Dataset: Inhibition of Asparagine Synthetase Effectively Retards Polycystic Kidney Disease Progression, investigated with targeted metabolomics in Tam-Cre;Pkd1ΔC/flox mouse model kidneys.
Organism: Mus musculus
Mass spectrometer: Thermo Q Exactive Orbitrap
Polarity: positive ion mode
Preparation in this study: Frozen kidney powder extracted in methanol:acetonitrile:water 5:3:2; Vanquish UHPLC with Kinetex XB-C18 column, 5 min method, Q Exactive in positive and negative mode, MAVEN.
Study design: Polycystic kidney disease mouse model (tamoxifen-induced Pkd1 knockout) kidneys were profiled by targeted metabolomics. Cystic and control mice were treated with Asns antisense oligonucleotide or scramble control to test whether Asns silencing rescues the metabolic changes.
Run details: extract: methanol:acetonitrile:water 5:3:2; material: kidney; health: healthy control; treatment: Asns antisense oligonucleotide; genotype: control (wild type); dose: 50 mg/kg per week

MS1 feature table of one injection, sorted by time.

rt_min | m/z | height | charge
0.62 | 288.922 | 4.1e5 | -
0.62 | 680.869 | 3.9e5 | -
0.62 | 492.881 | 3.6e5 | -
0.62 | 424.893 | 3.6e5 | -
0.62 | 560.869 | 3.2e5 | -
0.62 | 696.844 | 2.6e5 | -
0.62 | 748.857 | 2.4e5 | -
0.62 | 356.906 | 2.2e5 | -
0.62 | 353.129 | 2.1e5 | -
0.62 | 764.832 | 2.1e5 | -
0.62 | 816.845 | 1.8e5 | -
0.62 | 342.929 | 1.7e5 | -
0.62 | 372.882 | 1.7e5 | -
0.62 | 508.857 | 1.5e5 | -
0.62 | 421.117 | 1.2e5 | -
0.62 | 327.052 | 2.0e6 | 1
0.62 | 259.064 | 1.3e6 | -
0.62 | 531.014 | 8.5e5 | 1
0.62 | 336.016 | 5.6e5 | -
0.62 | 246.181 | 3.5e5 | -
0.62 | 628.856 | 2.9e5 | -
0.62 | 304.895 | 2.6e5 | -
0.62 | 440.870 | 1.8e5 | -
0.62 | 158.165 | 1.7e5 | -
0.62 | 741.835 | 1.6e5 | -
0.62 | 652.973 | 1.4e5 | -
0.62 | 644.831 | 1.4e5 | -
0.62 | 684.925 | 1.3e5 | -
0.62 | 780.806 | 1.2e5 | -
0.62 | 194.033 | 1.1e5 | -
0.62 | 178.059 | 1.4e6 | 1
0.62 | 200.041 | 1.3e6 | -
0.62 | 355.155 | 1.3e6 | 1
0.62 | 170.092 | 1.1e6 | -
0.62 | 463.026 | 9.4e5 | 1
0.62 | 395.039 | 8.8e5 | -
0.62 | 207.051 | 8.4e5 | -
0.62 | 205.155 | 8.4e5 | -
0.62 | 599.001 | 6.8e5 | -
0.62 | 666.989 | 6.1e5 | -
0.62 | 734.977 | 4.7e5 | -
0.62 | 355.058 | 4.4e5 | -
0.62 | 411.013 | 3.9e5 | -
0.62 | 275.038 | 3.7e5 | -
0.62 | 313.036 | 3.7e5 | -
0.62 | 479.000 | 3.6e5 | -
0.62 | 546.988 | 3.6e5 | -
0.62 | 802.964 | 3.4e5 | -
0.62 | 750.950 | 3.3e5 | -
0.62 | 312.911 | 3.0e5 | -
0.62 | 734.894 | 2.9e5 | -
0.62 | 700.900 | 2.6e5 | -
0.62 | 658.919 | 2.6e5 | -
0.62 | 157.170 | 2.5e5 | -
0.62 | 726.907 | 2.5e5 | -
0.62 | 211.142 | 2.2e5 | -
0.62 | 802.881 | 2.2e5 | -
0.62 | 624.926 | 2.1e5 | -
0.62 | 818.938 | 2.0e5 | -
0.62 | 245.049 | 1.9e5 | -
0.62 | 794.894 | 1.9e5 | -
0.62 | 516.998 | 1.8e5 | -
0.62 | 760.901 | 1.7e5 | -
0.62 | 442.192 | 1.6e5 | -
0.62 | 616.938 | 1.6e5 | -
0.62 | 284.002 | 1.6e5 | -
0.62 | 836.875 | 1.3e5 | -
0.62 | 419.977 | 1.3e5 | -
0.62 | 576.844 | 1.2e5 | -
0.62 | 954.913 | 1.1e5 | -
0.63 | 838.839 | 1.6e6 | -
0.63 | 922.800 | 1.2e6 | 1
0.63 | 197.101 | 1.2e6 | -
0.63 | 219.083 | 1.1e6 | -
0.63 | 710.851 | 7.7e5 | -
0.63 | 906.826 | 7.5e5 | -
0.63 | 642.863 | 6.7e5 | -
0.63 | 676.857 | 6.5e5 | -
0.63 | 177.061 | 6.5e5 | -
0.63 | 343.025 | 6.0e5 | -
0.63 | 778.838 | 5.8e5 | -
0.63 | 812.831 | 5.2e5 | -
0.63 | 268.028 | 4.2e5 | -
0.63 | 888.806 | 4.0e5 | -
0.63 | 471.990 | 3.9e5 | -
0.63 | 846.825 | 3.9e5 | -
0.63 | 404.003 | 3.8e5 | -
0.63 | 668.870 | 3.5e5 | -
0.63 | 539.978 | 3.2e5 | -
0.63 | 682.963 | 2.9e5 | -
0.63 | 614.975 | 2.9e5 | -
0.63 | 423.045 | 2.7e5 | -
0.63 | 607.965 | 2.7e5 | -
0.63 | 880.819 | 2.7e5 | -
0.63 | 795.314 | 2.6e5 | 2
0.63 | 736.857 | 2.4e5 | -
0.63 | 351.989 | 2.4e5 | -
0.63 | 632.913 | 2.2e5 | -
0.63 | 600.882 | 2.2e5 | -
0.63 | 449.011 | 2.2e5 | -
0.63 | 381.023 | 2.1e5 | -
0.63 | 692.913 | 2.1e5 | -
0.63 | 745.346 | 2.1e5 | -
0.63 | 192.074 | 2.1e5 | -
0.63 | 956.794 | 1.9e5 | -
0.63 | 685.345 | 1.9e5 | -
0.63 | 719.339 | 1.9e5 | -
0.63 | 675.953 | 1.8e5 | -
0.63 | 135.003 | 1.8e5 | -
0.63 | 574.875 | 1.8e5 | -
0.63 | 674.893 | 1.7e5 | -
0.63 | 870.952 | 1.7e5 | -
0.63 | 555.952 | 1.7e5 | -
0.63 | 768.888 | 1.7e5 | -
0.63 | 743.941 | 1.7e5 | -
0.63 | 79.871 | 1.6e5 | -
0.63 | 574.994 | 1.5e5 | -
0.63 | 210.158 | 1.5e5 | -
0.63 | 886.925 | 1.5e5 | -
0.63 | 651.352 | 1.5e5 | -
0.63 | 623.940 | 1.4e5 | -
0.63 | 78.096 | 1.3e5 | -
0.63 | 897.295 | 1.3e5 | -
0.63 | 139.048 | 1.1e5 | -
0.63 | 854.812 | 2.0e6 | 1
0.63 | 598.837 | 1.9e6 | 1
0.63 | 666.824 | 1.8e6 | 1
0.63 | 802.799 | 1.4e6 | 1
0.63 | 190.912 | 1.2e6 | -
0.63 | 870.787 | 1.2e6 | 1
0.63 | 726.825 | 9.7e5 | -
0.63 | 684.844 | 9.4e5 | 1
0.63 | 760.818 | 9.3e5 | -
0.63 | 752.831 | 8.6e5 | -
0.63 | 692.831 | 7.9e5 | -
0.63 | 938.774 | 7.1e5 | 1
0.63 | 658.837 | 7.0e5 | 1
0.63 | 700.818 | 6.7e5 | 1
0.63 | 794.812 | 6.6e5 | 1
0.63 | 750.786 | 6.2e5 | -
0.63 | 744.844 | 6.0e5 | -
0.63 | 768.806 | 5.6e5 | 1
0.63 | 828.806 | 5.5e5 | 1
0.63 | 818.773 | 5.5e5 | -
0.63 | 820.819 | 5.4e5 | -
0.63 | 836.792 | 5.3e5 | -
0.63 | 862.799 | 4.8e5 | -
0.63 | 810.786 | 4.6e5 | -
0.63 | 896.793 | 4.5e5 | -
0.63 | 616.856 | 4.5e5 | -
0.63 | 216.015 | 4.3e5 | -
0.63 | 124.923 | 4.3e5 | -
0.63 | 235.057 | 4.2e5 | -
0.63 | 930.787 | 3.9e5 | -
0.63 | 886.761 | 3.9e5 | -
0.63 | 742.799 | 3.8e5 | -
0.63 | 608.869 | 3.8e5 | -
0.63 | 624.843 | 3.6e5 | -
0.63 | 396.872 | 3.6e5 | -
0.63 | 287.070 | 3.4e5 | -
0.63 | 559.020 | 3.1e5 | -
0.63 | 213.075 | 3.1e5 | -
0.63 | 708.805 | 3.0e5 | 1
0.63 | 904.780 | 2.7e5 | 1
0.63 | 693.332 | 2.7e5 | -
0.63 | 844.780 | 2.5e5 | -
0.63 | 954.748 | 2.5e5 | -
0.63 | 328.885 | 2.4e5 | -
0.63 | 491.033 | 2.4e5 | -
0.63 | 727.326 | 2.3e5 | -
0.63 | 787.327 | 2.3e5 | 2
0.63 | 632.830 | 2.3e5 | -
0.63 | 964.781 | 2.2e5 | -
0.63 | 627.008 | 2.2e5 | -
0.63 | 365.194 | 2.1e5 | -
0.63 | 974.813 | 2.1e5 | -
0.63 | 371.032 | 2.1e5 | -
0.63 | 70.542 | 2.0e5 | -
0.63 | 72.317 | 2.0e5 | -
0.63 | 694.995 | 1.9e5 | -
0.63 | 914.813 | 1.9e5 | -
0.63 | 863.301 | 1.7e5 | -
0.63 | 948.807 | 1.7e5 | -
0.63 | 855.314 | 1.6e5 | -
0.63 | 640.818 | 1.6e5 | -
0.63 | 179.090 | 1.5e5 | -
0.63 | 108.949 | 1.5e5 | -
0.63 | 288.228 | 1.4e5 | -
0.63 | 270.978 | 1.4e5 | -
0.63 | 642.982 | 1.4e5 | -
0.63 | 439.019 | 1.4e5 | -
0.63 | 193.131 | 1.1e5 | -
0.64 | 326.887 | 1.9e6 | -
0.64 | 122.071 | 1.2e6 | -
0.64 | 478.836 | 8.7e5 | -
0.64 | 274.873 | 8.1e5 | -
0.64 | 441.189 | 7.2e5 | -
0.64 | 144.048 | 7.1e5 | -
0.64 | 260.898 | 7.0e5 | -
0.64 | 614.811 | 6.4e5 | -
0.64 | 266.119 | 6.2e5 | -
0.64 | 682.798 | 5.8e5 | -
0.64 | 410.848 | 5.7e5 | -
0.64 | 311.117 | 5.1e5 | -
0.64 | 162.616 | 5.0e5 | -
0.64 | 546.823 | 4.8e5 | -
0.64 | 133.561 | 3.6e5 | -
0.64 | 342.861 | 3.3e5 | -
0.64 | 266.109 | 2.8e5 | -
0.64 | 266.160 | 2.7e5 | -
0.64 | 176.936 | 2.5e5 | -
0.64 | 357.250 | 2.1e5 | -
0.64 | 507.007 | 2.0e5 | -
0.64 | 309.125 | 1.9e5 | -
0.64 | 192.910 | 1.7e5 | -
0.64 | 209.128 | 1.6e5 | -
0.64 | 709.887 | 1.2e5 | -
0.64 | 120.003 | 1.7e6 | -
0.64 | 271.952 | 1.6e6 | -
0.64 | 302.244 | 9.8e5 | -
0.64 | 172.094 | 6.8e5 | -
0.64 | 144.063 | 5.7e5 | -
0.64 | 128.068 | 5.0e5 | -
0.64 | 207.972 | 3.9e5 | -
0.64 | 201.964 | 2.2e5 | -
0.64 | 179.128 | 2.2e5 | -
0.65 | 150.112 | 1.7e6 | -
0.65 | 207.014 | 1.4e6 | -
0.65 | 164.008 | 1.3e6 | -
0.65 | 177.025 | 9.7e5 | -
0.65 | 122.081 | 8.5e5 | -
0.65 | 164.029 | 7.6e5 | -
0.65 | 185.990 | 6.0e5 | -
0.65 | 229.155 | 5.7e5 | -
0.65 | 178.009 | 5.2e5 | -
0.65 | 260.027 | 4.4e5 | -
0.65 | 214.006 | 3.7e5 | -
0.65 | 201.934 | 3.6e5 | -
0.65 | 219.026 | 3.1e5 | -
0.65 | 180.003 | 2.7e5 | -
0.65 | 164.128 | 2.3e5 | -
0.65 | 273.119 | 2.0e5 | -
0.65 | 185.032 | 2.0e6 | -
0.65 | 155.043 | 1.8e6 | -
0.65 | 163.978 | 1.7e6 | -
0.65 | 159.076 | 1.7e6 | -
0.65 | 353.052 | 1.7e6 | -
0.65 | 203.053 | 1.6e6 | -
0.65 | 238.045 | 1.4e6 | -
0.65 | 175.083 | 1.1e6 | -
0.65 | 214.059 | 1.0e6 | -
0.65 | 316.982 | 8.5e5 | -
0.65 | 152.032 | 7.9e5 | -
0.65 | 405.107 | 7.7e5 | -
0.65 | 689.211 | 7.1e5 | 1
0.65 | 295.000 | 7.0e5 | -
0.65 | 229.130 | 6.3e5 | -
0.65 | 316.055 | 6.1e5 | -
0.65 | 310.057 | 4.6e5 | -
0.65 | 272.172 | 3.9e5 | -
0.65 | 273.018 | 3.5e5 | -
0.65 | 325.161 | 3.2e5 | -
0.65 | 115.087 | 3.1e5 | -
0.65 | 88.039 | 3.1e5 | -
0.65 | 171.982 | 3.0e5 | -
0.65 | 254.019 | 3.0e5 | -
0.65 | 289.023 | 2.8e5 | -
0.65 | 439.142 | 2.6e5 | -
0.65 | 201.054 | 2.6e5 | -
0.65 | 173.056 | 2.5e5 | -
0.65 | 259.140 | 2.5e5 | -
0.65 | 221.077 | 2.4e5 | -
0.65 | 262.140 | 2.3e5 | -
0.66 | 102.055 | 1.8e6 | -
0.66 | 427.095 | 1.4e6 | -
0.66 | 192.024 | 1.1e6 | -
0.66 | 170.042 | 1.1e6 | -
0.66 | 149.064 | 1.0e6 | -
0.66 | 142.026 | 9.2e5 | -
0.66 | 216.063 | 8.5e5 | -
0.66 | 191.066 | 7.0e5 | -
0.66 | 449.077 | 6.5e5 | -
0.66 | 166.053 | 5.6e5 | -
0.66 | 189.135 | 5.6e5 | -
0.66 | 115.070 | 4.7e5 | -
0.66 | 119.085 | 3.7e5 | -
0.66 | 207.998 | 3.5e5 | -
0.66 | 80.948 | 3.3e5 | -
0.66 | 195.003 | 3.2e5 | -
0.66 | 213.048 | 3.1e5 | -
0.66 | 339.021 | 2.7e5 | -
0.66 | 96.922 | 2.1e5 | -
0.66 | 239.014 | 2.0e5 | -
0.66 | 262.103 | 1.9e5 | -
0.66 | 255.098 | 1.8e5 | -
0.66 | 98.984 | 1.4e6 | -
0.66 | 205.068 | 1.1e6 | -
0.66 | 84.045 | 7.8e5 | -
0.66 | 254.150 | 7.4e5 | -
0.66 | 251.037 | 6.7e5 | -
0.66 | 288.075 | 5.5e5 | -
0.66 | 128.018 | 4.7e5 | -
0.66 | 77.079 | 4.4e5 | -
0.66 | 121.065 | 3.6e5 | -
0.66 | 136.048 | 3.3e5 | -
0.66 | 157.061 | 3.1e5 | -
0.66 | 263.074 | 1.9e5 | -
0.66 | 379.121 | 1.9e5 | -
0.66 | 266.123 | 1.8e5 | -
0.66 | 116.071 | 1.6e6 | -
0.66 | 326.108 | 1.5e6 | -
0.66 | 231.145 | 1.3e6 | -
0.66 | 74.060 | 1.3e6 | -
0.66 | 221.186 | 1.2e6 | -
0.66 | 219.048 | 1.1e6 | -
0.66 | 279.191 | 1.1e6 | -
0.66 | 129.066 | 6.5e5 | -
0.66 | 290.087 | 5.7e5 | -
0.66 | 276.119 | 4.8e5 | -
0.66 | 175.071 | 4.8e5 | -
0.66 | 308.098 | 3.9e5 | -
0.66 | 324.059 | 3.1e5 | -
0.66 | 249.072 | 1.8e5 | -
0.67 | 212.043 | 1.4e6 | -
0.67 | 527.158 | 1.3e6 | -
0.67 | 171.076 | 8.4e5 | -
0.67 | 220.082 | 5.6e5 | -
0.67 | 235.092 | 3.5e5 | -
0.67 | 187.071 | 2.6e5 | -
0.67 | 116.107 | 1.7e6 | -
0.67 | 259.092 | 1.6e6 | -
0.67 | 117.074 | 1.6e6 | -
0.67 | 370.052 | 1.5e6 | -
0.67 | 198.087 | 1.4e6 | -
0.67 | 134.118 | 1.0e6 | -
0.67 | 310.113 | 9.1e5 | -
0.67 | 131.118 | 7.3e5 | -
0.67 | 332.096 | 5.4e5 | -
0.67 | 269.124 | 4.4e5 | -
0.67 | 260.197 | 4.3e5 | -
0.68 | 141.066 | 2.0e6 | -
0.68 | 175.108 | 1.9e6 | -
0.68 | 167.093 | 9.2e5 | -
0.68 | 246.091 | 4.3e5 | -
0.68 | 222.097 | 3.7e5 | -
0.68 | 635.141 | 2.8e5 | -
0.68 | 162.076 | 2.0e6 | -
0.68 | 154.061 | 1.9e6 | -
0.68 | 262.165 | 1.9e6 | -
0.68 | 145.134 | 1.8e6 | -
0.68 | 158.118 | 1.7e6 | -
0.68 | 189.087 | 1.7e6 | -
0.68 | 247.129 | 1.7e6 | -
0.68 | 285.102 | 1.6e6 | -
0.68 | 217.155 | 1.6e6 | -
0.68 | 133.032 | 1.5e6 | -
0.68 | 190.119 | 1.5e6 | -
0.68 | 174.149 | 1.4e6 | -
0.68 | 215.139 | 1.4e6 | -
0.68 | 180.102 | 1.4e6 | -
0.68 | 219.134 | 1.3e6 | -
0.68 | 245.161 | 1.2e6 | -
0.68 | 298.115 | 1.2e6 | -
0.68 | 305.128 | 1.1e6 | 1
0.68 | 102.128 | 1.1e6 | -
0.68 | 276.144 | 1.1e6 | -
0.68 | 226.082 | 1.0e6 | -
0.68 | 187.108 | 1.0e6 | -
0.68 | 213.123 | 1.0e6 | -
0.68 | 304.150 | 1.0e6 | -
0.68 | 217.129 | 1.0e6 | -
0.68 | 191.121 | 1.0e6 | -
0.68 | 174.087 | 9.2e5 | -
0.68 | 469.106 | 9.0e5 | -
0.68 | 139.050 | 8.9e5 | -
0.68 | 290.135 | 8.9e5 | -
0.68 | 281.149 | 8.7e5 | -
0.68 | 234.145 | 8.7e5 | -
0.68 | 208.064 | 8.6e5 | -
0.68 | 353.134 | 8.5e5 | -
0.68 | 301.150 | 8.3e5 | -
0.68 | 233.113 | 8.1e5 | -
0.68 | 285.156 | 8.1e5 | -
0.68 | 269.088 | 7.9e5 | -
0.68 | 201.087 | 7.4e5 | -
0.68 | 168.065 | 7.2e5 | -
0.68 | 233.149 | 7.1e5 | -
0.68 | 169.061 | 7.0e5 | -
0.68 | 343.161 | 6.8e5 | -
0.68 | 230.125 | 6.7e5 | -
0.68 | 333.141 | 6.6e5 | -
0.68 | 158.154 | 6.6e5 | -
0.68 | 174.076 | 6.6e5 | -
0.68 | 245.150 | 6.6e5 | -
0.68 | 255.134 | 6.4e5 | -
0.68 | 245.186 | 6.1e5 | -
0.68 | 186.076 | 6.1e5 | -
0.68 | 364.065 | 5.8e5 | -
0.68 | 185.165 | 5.6e5 | -
0.68 | 298.097 | 5.5e5 | -
